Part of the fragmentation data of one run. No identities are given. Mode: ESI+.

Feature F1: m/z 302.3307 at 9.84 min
(106.093,19)  (130.060,10)  (132.117,7)  (147.101,11)  (161.085,16)  (164.094,14)  (170.107,8)  (191.137,12)  (221.111,7)  (269.006,13)  (284.317,13)  (285.318,11)  (295.128,7)  (302.333,100).

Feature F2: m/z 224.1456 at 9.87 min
(120.030,26)  (134.071,22)  (155.093,25)  (165.032,23)  (170.048,25)  (177.008,34)  (177.145,29)  (179.134,30)  (180.984,24)  (191.014,54)  (196.988,29)  (207.047,38)  (207.139,25)  (209.031,100).

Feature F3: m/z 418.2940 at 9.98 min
(112.123,2)  (133.081,2)  (230.243,2)  (298.129,2)  (300.214,6)  (301.211,2)  (318.249,3)  (319.218,27)  (320.213,6)  (321.201,3)  (381.337,2)  (400.289,3)  (415.278,2)  (418.297,100).

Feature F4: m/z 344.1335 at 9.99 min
(183.072,8)  (211.068,5)  (270.127,6)  (271.110,7)  (273.126,13)  (298.122,9)  (299.109,10)  (301.124,42)  (302.126,10)  (315.129,6)  (316.135,30)  (317.139,6)  (326.122,8)  (344.134,100).

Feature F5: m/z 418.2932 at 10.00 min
(140.078,13)  (159.070,8)  (186.066,8)  (186.108,10)  (192.041,9)  (240.075,9)  (255.122,10)  (268.170,10)  (269.121,8)  (319.218,57)  (320.216,14)  (359.783,9)  (400.260,9)  (418.295,100).

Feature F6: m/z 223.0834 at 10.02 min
(111.058,19)  (117.082,21)  (120.094,36)  (123.102,19)  (131.069,39)  (132.096,34)  (133.005,22)  (142.087,19)  (150.066,21)  (191.018,57)  (206.098,19)  (207.056,35)  (209.031,100)  (210.038,26).

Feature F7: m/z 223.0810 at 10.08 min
(132.071,13)  (146.106,15)  (148.099,15)  (164.114,13)  (180.115,13)  (188.979,12)  (191.019,39)  (192.015,12)  (198.135,12)  (205.140,13)  (207.049,100)  (209.027,83)  (209.085,13)  (211.033,31).

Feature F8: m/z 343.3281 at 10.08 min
(95.091,6)  (141.114,4)  (152.071,4)  (183.195,5)  (203.081,4)  (211.124,12)  (240.252,100)  (241.254,29)  (245.131,5)  (277.140,4)  (279.192,5)  (315.132,4)  (316.144,7)  (317.141,6).

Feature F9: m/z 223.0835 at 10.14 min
(105.073,18)  (121.100,18)  (133.049,23)  (149.058,23)  (149.087,23)  (168.073,21)  (179.087,17)  (181.147,18)  (191.020,100)  (207.047,58)  (208.047,28)  (209.030,62)  (210.031,18)  (211.022,31).

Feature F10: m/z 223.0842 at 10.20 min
(107.054,14)  (123.086,12)  (123.112,18)  (147.021,13)  (153.085,18)  (162.103,18)  (176.039,14)  (180.098,13)  (191.017,62)  (207.048,69)  (209.030,100)  (211.024,17)  (221.106,14)  (221.249,13).

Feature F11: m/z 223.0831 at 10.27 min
(105.044,8)  (165.030,8)  (169.050,11)  (180.998,16)  (185.158,8)  (191.016,39)  (193.161,8)  (196.995,10)  (199.008,8)  (205.183,8)  (207.052,56)  (209.031,100)  (210.031,16)  (211.031,9).

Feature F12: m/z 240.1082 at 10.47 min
(109.082,7)  (119.067,6)  (119.104,7)  (120.077,7)  (121.083,8)  (123.062,17)  (135.087,7)  (136.134,28)  (148.097,44)  (151.158,6)  (178.153,100)  (179.155,22)  (195.115,7)  (238.182,10).

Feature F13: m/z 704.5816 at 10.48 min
(239.284,6)  (251.289,6)  (267.142,5)  (283.145,6)  (294.329,13)  (295.332,7)  (325.256,5)  (325.323,6)  (432.246,11)  (433.244,7)  (563.599,100)  (564.551,5)  (564.604,42)  (565.606,11).

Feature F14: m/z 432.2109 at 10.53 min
(137.093,8)  (142.071,14)  (168.056,14)  (188.099,42)  (193.093,6)  (193.169,6)  (211.100,5)  (214.086,9)  (221.203,8)  (241.155,17)  (267.139,100)  (268.143,12)  (317.235,5)  (333.161,20).

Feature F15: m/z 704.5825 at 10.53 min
(135.140,7)  (145.124,5)  (151.173,6)  (204.105,5)  (239.276,8)  (267.145,7)  (294.329,13)  (313.327,7)  (359.217,5)  (432.239,18)  (563.595,100)  (564.603,30)  (565.612,9)  (566.611,7).

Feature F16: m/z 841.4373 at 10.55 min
(188.101,8)  (267.139,30)  (432.244,100)  (433.251,21).

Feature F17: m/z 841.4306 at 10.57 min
(188.097,6)  (241.152,7)  (267.139,33)  (333.157,7)  (432.246,100)  (433.249,40)  (434.250,7).

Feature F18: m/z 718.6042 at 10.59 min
(239.278,17)  (265.301,15)  (267.136,11)  (304.226,9)  (308.345,10)  (339.360,12)  (432.245,46)  (437.265,100)  (438.273,19)  (575.607,49)  (576.620,30)  (577.616,99)  (578.618,42)  (579.621,13).

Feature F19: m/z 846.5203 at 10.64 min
(119.105,52)  (135.099,21)  (267.134,15)  (281.184,24)  (415.278,36)  (416.286,12)  (432.246,68)  (432.306,6)  (433.250,24)  (434.248,9)  (437.264,100)  (438.271,14)  (439.268,6)  (454.227,6).

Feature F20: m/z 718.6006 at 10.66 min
(109.118,16)  (135.135,10)  (265.298,18)  (267.142,28)  (282.325,9)  (308.345,11)  (339.345,15)  (432.250,49)  (433.237,11)  (437.266,26)  (575.598,74)  (576.589,23)  (577.618,100)  (578.617,48).

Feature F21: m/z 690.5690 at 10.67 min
(207.151,6)  (235.026,6)  (235.143,6)  (239.278,8)  (267.133,7)  (315.190,7)  (365.201,6)  (383.140,6)  (393.286,7)  (432.244,27)  (549.580,100)  (549.694,8)  (550.589,38)  (551.597,16).

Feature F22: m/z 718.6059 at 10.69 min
(135.140,9)  (237.261,7)  (265.293,10)  (267.135,11)  (280.307,7)  (308.344,12)  (356.137,8)  (432.241,17)  (437.272,6)  (575.596,64)  (576.600,43)  (577.613,100)  (578.615,22)  (579.613,7).

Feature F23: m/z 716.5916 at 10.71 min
(109.117,8)  (123.133,9)  (155.034,6)  (237.259,7)  (265.296,21)  (267.141,5)  (311.310,6)  (351.273,7)  (432.258,11)  (437.273,7)  (575.598,73)  (576.598,29)  (577.611,100)  (578.616,35).

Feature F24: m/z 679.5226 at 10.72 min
(130.075,32)  (133.102,30)  (149.161,30)  (177.037,33)  (209.153,36)  (283.208,32)  (365.201,30)  (387.041,30)  (437.264,30)  (473.199,31)  (591.379,54)  (622.154,38)  (677.406,100)  (677.546,41).

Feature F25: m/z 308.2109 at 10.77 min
(103.069,5)  (118.084,47)  (120.099,100)  (121.104,10)  (146.087,9)  (166.111,28).

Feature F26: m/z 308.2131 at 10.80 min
(97.118,7)  (118.084,24)  (120.099,100)  (121.101,8)  (146.078,4)  (166.113,15).

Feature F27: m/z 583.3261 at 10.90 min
(105.055,96)  (123.064,71)  (147.114,65)  (165.110,56)  (181.103,63)  (193.072,61)  (203.114,58)  (267.113,60)  (275.132,60)  (328.005,60)  (339.211,61)  (348.125,63)  (537.351,100)  (581.497,56).

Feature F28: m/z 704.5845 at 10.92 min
(109.118,4)  (121.119,5)  (135.140,7)  (177.189,5)  (233.262,4)  (239.276,11)  (251.285,5)  (294.329,10)  (313.323,8)  (325.333,5)  (563.592,100)  (564.597,58)  (565.603,16).

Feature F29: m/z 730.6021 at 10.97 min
(107.102,7)  (113.112,6)  (121.118,6)  (149.156,6)  (151.177,6)  (159.995,6)  (164.034,7)  (233.262,7)  (325.324,6)  (381.201,6)  (565.601,6)  (589.617,100)  (590.619,40)  (591.633,20).

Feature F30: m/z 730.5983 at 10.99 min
(95.102,13)  (97.119,7)  (120.987,13)  (125.144,8)  (247.280,12)  (265.293,10)  (325.333,8)  (345.292,8)  (385.840,8)  (403.228,8)  (564.594,9)  (589.609,100)  (590.617,56)  (591.625,19).

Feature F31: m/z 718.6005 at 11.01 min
(123.139,5)  (149.156,7)  (237.263,4)  (239.276,10)  (265.293,15)  (280.302,4)  (308.344,5)  (575.594,52)  (576.598,32)  (577.611,100)  (578.612,31)  (579.622,7).

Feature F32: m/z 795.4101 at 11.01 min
(164.956,39)  (235.145,36)  (240.168,41)  (249.156,30)  (277.216,30)  (299.171,31)  (465.302,35)  (473.274,33)  (479.309,33)  (583.281,31)  (659.446,31)  (703.428,34)  (705.452,100)  (749.435,42).

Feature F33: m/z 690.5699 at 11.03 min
(239.275,8)  (280.308,12)  (311.309,5)  (313.323,7)  (549.574,100)  (550.576,39)  (551.588,20).

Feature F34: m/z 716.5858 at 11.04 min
(97.118,6)  (135.137,5)  (149.156,5)  (237.261,8)  (239.274,4)  (265.294,7)  (282.322,5)  (308.342,7)  (339.346,7)  (575.595,76)  (576.601,36)  (577.609,100)  (578.614,30).

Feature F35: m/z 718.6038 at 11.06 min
(95.100,7)  (109.119,8)  (135.141,7)  (177.193,4)  (237.258,5)  (239.269,7)  (265.296,11)  (308.344,6)  (339.340,10)  (575.593,82)  (576.598,31)  (577.610,100)  (578.610,28)  (579.613,13).

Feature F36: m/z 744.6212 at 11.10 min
(107.103,6)  (181.186,7)  (209.113,7)  (265.141,7)  (265.293,10)  (266.293,8)  (287.157,6)  (320.271,6)  (388.171,6)  (603.630,100)  (604.627,29)  (605.633,6)  (698.592,7)  (741.645,7).

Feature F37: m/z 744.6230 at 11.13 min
(95.120,9)  (109.114,10)  (125.046,8)  (164.948,12)  (191.204,12)  (262.292,8)  (265.291,13)  (339.343,12)  (359.196,10)  (408.380,9)  (603.627,100)  (604.630,47)  (605.646,9)  (741.417,10).

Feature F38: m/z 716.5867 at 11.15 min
(95.098,9)  (123.142,6)  (135.139,6)  (219.246,4)  (237.260,7)  (265.298,7)  (313.333,4)  (575.594,65)  (576.600,32)  (577.542,8)  (577.611,100)  (578.615,19).

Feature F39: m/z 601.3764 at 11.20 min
(164.097,6)  (208.068,6)  (212.145,7)  (300.215,6)  (310.130,11)  (312.205,100)  (313.210,8)  (317.234,6)  (319.279,11)  (321.172,6)  (327.172,7)  (334.016,6)  (361.219,7)  (383.080,7).

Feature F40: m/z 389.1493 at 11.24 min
(167.083,12)  (207.066,18)  (223.098,33)  (224.097,6)  (225.078,100)  (226.079,21)  (227.060,12)  (227.070,13)  (281.101,10)  (283.076,5)  (299.108,26)  (300.109,17).

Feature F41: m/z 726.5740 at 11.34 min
(95.100,13)  (120.984,10)  (164.032,43)  (179.172,10)  (281.216,9)  (339.340,11)  (415.283,9)  (427.295,20)  (475.369,9)  (563.589,46)  (564.590,16)  (585.580,18)  (589.612,100)  (683.576,17).

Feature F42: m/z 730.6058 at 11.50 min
(95.097,4)  (149.155,6)  (149.191,5)  (164.031,13)  (207.127,6)  (251.271,5)  (377.305,5)  (505.140,4)  (563.594,5)  (589.609,100)  (590.607,47)  (591.619,9)  (727.588,13)  (728.576,5).

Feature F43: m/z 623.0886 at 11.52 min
(269.977,7)  (287.988,6)  (289.986,8)  (332.007,12)  (352.010,10)  (394.031,22)  (414.041,19)  (416.035,15)  (456.058,18)  (476.068,23)  (478.062,39)  (540.090,100)  (541.091,13)  (558.103,38).

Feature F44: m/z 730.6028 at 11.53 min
(135.132,7)  (229.125,6)  (247.275,6)  (294.322,6)  (308.342,10)  (325.324,8)  (564.592,8)  (586.594,6)  (589.610,100)  (590.615,23)  (591.619,13)  (684.578,7)  (727.559,10)  (728.590,8).

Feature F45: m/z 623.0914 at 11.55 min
(289.990,10)  (290.975,8)  (332.008,9)  (352.014,12)  (394.033,24)  (414.041,13)  (416.035,10)  (456.060,22)  (458.053,7)  (476.069,31)  (478.064,37)  (540.089,100)  (541.090,10)  (558.101,25).

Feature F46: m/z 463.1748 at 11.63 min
(207.068,13)  (211.056,11)  (223.095,58)  (224.099,22)  (225.076,100)  (226.073,23)  (227.056,28)  (228.056,14)  (281.090,14)  (283.077,13)  (299.108,67)  (300.111,25)  (301.109,14)  (355.118,9).

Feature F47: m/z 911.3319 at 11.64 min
(103.090,14)  (147.124,8)  (171.095,9)  (225.224,7)  (391.219,7)  (467.193,7)  (497.004,7)  (536.336,7)  (554.091,100)  (555.099,40)  (556.089,12)  (598.145,7)  (854.901,7)  (909.518,14).

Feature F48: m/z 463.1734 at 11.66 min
(167.133,5)  (207.065,14)  (223.097,39)  (224.100,11)  (225.077,85)  (226.079,16)  (227.055,17)  (281.096,23)  (283.079,8)  (285.053,17)  (299.108,100)  (300.105,22)  (355.126,5)  (356.129,7).

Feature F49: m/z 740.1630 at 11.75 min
(97.115,23)  (120.983,48)  (141.075,29)  (164.032,100)  (185.101,20)  (202.108,19)  (242.171,52)  (575.581,18)  (577.615,33)  (597.577,24)  (599.600,28)  (603.628,44)  (697.579,18)  (738.612,24).

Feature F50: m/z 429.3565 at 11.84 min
(95.098,78)  (136.094,56)  (137.090,56)  (172.072,77)  (192.205,83)  (193.162,57)  (217.220,85)  (249.197,61)  (299.202,100)  (326.217,71)  (366.204,68)  (387.248,69)  (427.170,78)  (427.323,58).

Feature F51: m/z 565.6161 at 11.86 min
(281.337,13)  (282.324,100)  (283.323,19)  (299.352,16)  (309.372,16)  (310.356,72)  (311.359,14)  (327.388,16)  (562.485,4).

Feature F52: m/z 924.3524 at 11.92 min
(167.079,15)  (285.054,24)  (299.107,32)  (300.110,15)  (341.068,12)  (355.122,100)  (356.126,37)  (357.116,20)  (359.080,41)  (360.089,20)  (371.157,31)  (372.153,18)  (429.153,60)  (430.159,19).

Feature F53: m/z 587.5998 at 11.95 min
(100.090,47)  (114.072,45)  (159.142,44)  (168.191,42)  (207.095,51)  (209.107,41)  (305.288,74)  (307.205,43)  (390.366,41)  (476.076,43)  (506.289,41)  (542.294,41)  (558.106,100)  (585.357,47).

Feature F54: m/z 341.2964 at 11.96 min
(142.077,58)  (145.106,55)  (159.107,58)  (172.124,54)  (198.126,53)  (223.209,54)  (235.173,51)  (239.203,66)  (241.061,53)  (247.075,48)  (272.185,53)  (295.154,60)  (296.237,100)  (297.134,72).

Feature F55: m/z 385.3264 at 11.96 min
(118.085,93)  (123.055,56)  (137.070,100)  (151.172,58)  (156.121,55)  (184.109,81)  (237.068,58)  (240.101,79)  (245.131,61)  (247.276,60)  (249.157,53)  (315.318,53)  (323.191,55)  (383.332,92).

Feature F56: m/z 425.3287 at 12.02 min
(124.953,57)  (152.053,74)  (154.885,56)  (171.035,89)  (207.123,62)  (221.106,57)  (223.143,58)  (229.141,56)  (235.128,74)  (262.132,62)  (298.205,81)  (315.158,100)  (365.210,67)  (423.192,90).

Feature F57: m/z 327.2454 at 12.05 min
(117.016,86)  (131.050,72)  (137.076,66)  (159.107,81)  (164.177,72)  (177.193,72)  (180.114,78)  (193.124,72)  (250.164,63)  (266.179,63)  (275.252,100)  (287.045,72)  (293.341,69)  (325.312,78).

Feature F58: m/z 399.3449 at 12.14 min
(107.058,65)  (121.077,44)  (133.105,50)  (173.116,43)  (179.137,70)  (206.155,88)  (245.114,58)  (325.206,47)  (336.268,100)  (337.283,90)  (343.210,43)  (352.108,59)  (382.237,44)  (397.241,73).

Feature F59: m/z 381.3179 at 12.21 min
(112.091,57)  (126.107,46)  (234.150,20)  (236.169,31)  (238.196,24)  (250.174,22)  (253.188,19)  (279.204,22)  (291.213,78)  (293.221,32)  (322.272,19)  (324.195,19)  (336.279,100)  (337.283,33).

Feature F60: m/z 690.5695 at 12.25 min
(101.093,8)  (123.133,17)  (149.149,8)  (169.083,9)  (170.084,9)  (219.239,9)  (237.252,13)  (280.321,9)  (549.504,13)  (549.566,100)  (550.577,54)  (551.589,28)  (552.585,14)  (631.532,9).

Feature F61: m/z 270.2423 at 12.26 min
(123.095,11)  (138.120,9)  (140.125,23)  (167.144,31)  (168.125,29)  (169.118,12)  (172.099,7)  (182.142,7)  (207.177,32)  (208.186,8)  (225.191,100)  (226.142,7)  (226.174,24)  (232.152,8).

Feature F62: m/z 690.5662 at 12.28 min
(96.102,8)  (109.119,12)  (123.095,7)  (216.089,7)  (237.257,14)  (247.269,8)  (311.300,14)  (313.317,7)  (319.230,8)  (331.110,7)  (549.568,100)  (550.567,51)  (551.580,23)  (688.531,10).

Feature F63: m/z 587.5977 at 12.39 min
(111.099,50)  (133.102,100)  (176.093,54)  (224.106,52)  (231.175,56)  (250.223,57)  (259.138,59)  (270.159,53)  (289.139,52)  (376.014,55)  (382.152,54)  (542.427,51)  (584.366,60)  (585.531,76).

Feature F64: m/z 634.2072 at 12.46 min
(223.093,52)  (224.097,40)  (225.093,50)  (227.075,23)  (285.051,28)  (287.043,28)  (288.047,30)  (300.112,29)  (301.099,62)  (302.103,24)  (356.120,34)  (357.118,100)  (358.116,87)  (359.114,41).

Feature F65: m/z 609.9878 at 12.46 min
(167.078,30)  (175.156,54)  (223.098,23)  (239.125,44)  (267.035,47)  (285.053,39)  (299.100,31)  (355.119,100)  (356.109,36)  (357.117,41)  (373.128,28)  (420.058,23)  (518.361,26)  (607.356,30).

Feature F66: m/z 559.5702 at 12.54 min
(114.051,41)  (141.104,36)  (259.129,37)  (267.133,35)  (298.209,35)  (300.028,30)  (308.337,32)  (324.277,32)  (329.127,31)  (353.048,32)  (409.116,30)  (513.320,49)  (517.351,63)  (557.482,100).

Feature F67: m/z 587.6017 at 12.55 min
(109.117,61)  (126.072,50)  (139.068,43)  (141.142,47)  (193.163,48)  (218.017,42)  (223.045,43)  (231.194,43)  (313.156,48)  (335.094,45)  (373.137,45)  (558.054,42)  (558.095,100)  (564.369,56).

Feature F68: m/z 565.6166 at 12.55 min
(123.131,6)  (183.089,8)  (191.202,7)  (281.336,8)  (282.319,69)  (283.331,17)  (297.166,7)  (299.355,8)  (309.370,8)  (310.352,100)  (311.353,19)  (312.366,8)  (327.387,15)  (345.180,6).

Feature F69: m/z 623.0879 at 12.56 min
(289.989,10)  (290.969,9)  (331.998,24)  (352.015,9)  (372.023,8)  (394.028,34)  (414.031,20)  (416.029,15)  (456.055,31)  (476.058,29)  (478.054,44)  (540.083,100)  (541.088,13)  (558.099,39).

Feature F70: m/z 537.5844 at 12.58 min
(156.121,5)  (281.338,8)  (282.319,100)  (283.324,17)  (299.350,17)  (300.352,5)  (461.336,8)  (476.457,5).

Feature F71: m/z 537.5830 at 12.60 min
(281.331,27)  (282.317,100)  (283.069,4)  (283.319,21)  (299.348,15)  (300.347,6)  (301.077,4)  (462.342,4).

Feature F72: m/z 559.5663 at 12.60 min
(109.117,74)  (111.063,85)  (123.103,68)  (125.149,98)  (149.000,100)  (165.067,72)  (212.058,76)  (220.107,78)  (233.226,70)  (333.322,65)  (350.257,94)  (365.201,72)  (517.354,75)  (557.503,96).

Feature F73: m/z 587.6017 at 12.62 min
(147.116,66)  (203.131,69)  (214.158,63)  (217.105,62)  (217.168,87)  (260.110,69)  (262.126,60)  (301.182,100)  (305.167,93)  (311.194,69)  (338.114,83)  (391.145,70)  (528.505,74)  (585.615,70).

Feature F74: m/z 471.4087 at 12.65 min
(116.069,66)  (136.093,65)  (137.116,50)  (195.145,52)  (197.144,53)  (202.097,57)  (219.037,67)  (279.158,54)  (291.199,57)  (355.193,61)  (408.236,79)  (469.264,100)  (469.370,98)  (469.425,70).

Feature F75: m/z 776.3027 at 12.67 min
(223.094,40)  (225.074,26)  (285.049,36)  (299.105,75)  (300.099,24)  (355.120,100)  (356.121,36)  (357.116,28)  (359.080,58)  (360.078,17)  (371.157,35)  (372.156,17)  (373.139,19)  (429.146,30).

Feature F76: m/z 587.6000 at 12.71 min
(112.094,55)  (124.138,53)  (125.039,73)  (162.068,100)  (209.089,85)  (225.009,49)  (237.148,51)  (250.064,53)  (257.105,51)  (298.207,56)  (311.120,59)  (327.259,58)  (542.247,56)  (559.336,49).

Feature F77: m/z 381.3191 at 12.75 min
(126.104,22)  (173.147,14)  (180.126,21)  (234.144,52)  (235.175,14)  (279.209,28)  (291.207,100)  (292.209,16)  (308.275,16)  (318.256,17)  (321.219,18)  (335.244,14)  (336.277,78)  (337.284,28).

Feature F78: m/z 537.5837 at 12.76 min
(281.335,22)  (282.318,100)  (283.325,27)  (299.348,16).

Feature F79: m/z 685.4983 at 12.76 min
(124.066,49)  (150.156,49)  (157.144,56)  (179.096,50)  (201.150,45)  (225.074,100)  (323.151,45)  (355.121,55)  (360.082,51)  (553.401,78)  (682.380,55)  (683.459,58)  (683.562,67)  (683.710,48).

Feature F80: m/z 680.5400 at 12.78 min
(191.172,8)  (439.253,18)  (440.270,11)  (495.333,98)  (496.336,16)  (551.404,100)  (552.406,45)  (591.342,9)  (607.474,70)  (608.484,38)  (663.551,51)  (664.535,11)  (664.581,8)  (677.549,11).

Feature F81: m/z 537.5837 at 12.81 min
(281.332,9)  (282.318,100)  (283.321,26)  (299.346,12)  (461.337,4).

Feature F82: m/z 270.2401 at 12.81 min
(98.074,17)  (127.113,7)  (139.146,8)  (140.125,25)  (167.142,23)  (168.125,61)  (169.114,20)  (207.179,34)  (208.185,9)  (211.051,7)  (224.152,22)  (225.190,100)  (226.183,21)  (233.087,7).

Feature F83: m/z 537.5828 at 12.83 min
(281.332,18)  (282.318,100)  (283.322,16)  (299.345,19).

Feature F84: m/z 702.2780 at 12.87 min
(167.078,19)  (223.092,45)  (225.073,23)  (281.091,14)  (285.050,32)  (297.126,14)  (299.103,67)  (355.119,100)  (356.117,37)  (357.117,16)  (359.077,42)  (360.079,23)  (371.152,22)  (429.148,18).

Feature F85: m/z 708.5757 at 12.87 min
(167.079,56)  (226.075,58)  (227.072,64)  (285.048,63)  (287.050,82)  (300.107,92)  (301.094,83)  (357.120,58)  (359.115,100)  (361.082,60)  (495.335,75)  (551.415,93)  (607.478,96)  (663.539,77).

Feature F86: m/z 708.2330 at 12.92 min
(299.105,32)  (301.101,34)  (355.117,33)  (356.119,67)  (357.117,100)  (358.118,81)  (361.077,58)  (371.154,40)  (372.157,44)  (373.152,66)  (374.152,33)  (431.145,58)  (432.142,28)  (663.545,34).

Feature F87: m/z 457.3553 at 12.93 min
(137.056,42)  (177.184,39)  (198.103,47)  (237.143,35)  (239.126,62)  (261.150,36)  (279.247,48)  (337.100,40)  (343.191,37)  (380.161,36)  (399.369,88)  (441.401,50)  (455.307,52)  (455.396,100).

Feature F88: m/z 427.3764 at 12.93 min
(136.097,94)  (142.086,72)  (162.077,80)  (175.113,81)  (179.088,69)  (193.082,80)  (194.076,70)  (203.071,68)  (279.148,68)  (279.196,100)  (280.198,66)  (323.012,87)  (337.278,70)  (364.203,67).

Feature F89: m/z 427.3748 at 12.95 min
(99.062,73)  (101.075,67)  (107.100,62)  (113.075,61)  (130.119,61)  (136.099,100)  (167.102,54)  (168.138,59)  (185.006,55)  (190.096,60)  (271.160,60)  (301.254,63)  (382.327,66)  (425.352,89).

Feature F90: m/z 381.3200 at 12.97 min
(126.111,17)  (180.126,12)  (194.149,10)  (225.192,22)  (234.144,54)  (263.210,10)  (265.167,11)  (279.208,22)  (280.214,14)  (291.213,69)  (292.228,16)  (322.253,11)  (336.271,100)  (337.284,14).

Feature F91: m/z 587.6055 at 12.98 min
(131.106,68)  (209.200,59)  (237.206,70)  (246.115,67)  (252.179,62)  (288.135,64)  (313.067,60)  (317.997,100)  (399.213,85)  (466.371,69)  (470.266,78)  (481.190,60)  (527.358,69)  (541.320,62).

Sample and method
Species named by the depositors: Colostethus panamansis
Acquired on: maXis
Extract: ethyl acetate
Medium: R2A broth
Setting: dorsal skin
Dataset: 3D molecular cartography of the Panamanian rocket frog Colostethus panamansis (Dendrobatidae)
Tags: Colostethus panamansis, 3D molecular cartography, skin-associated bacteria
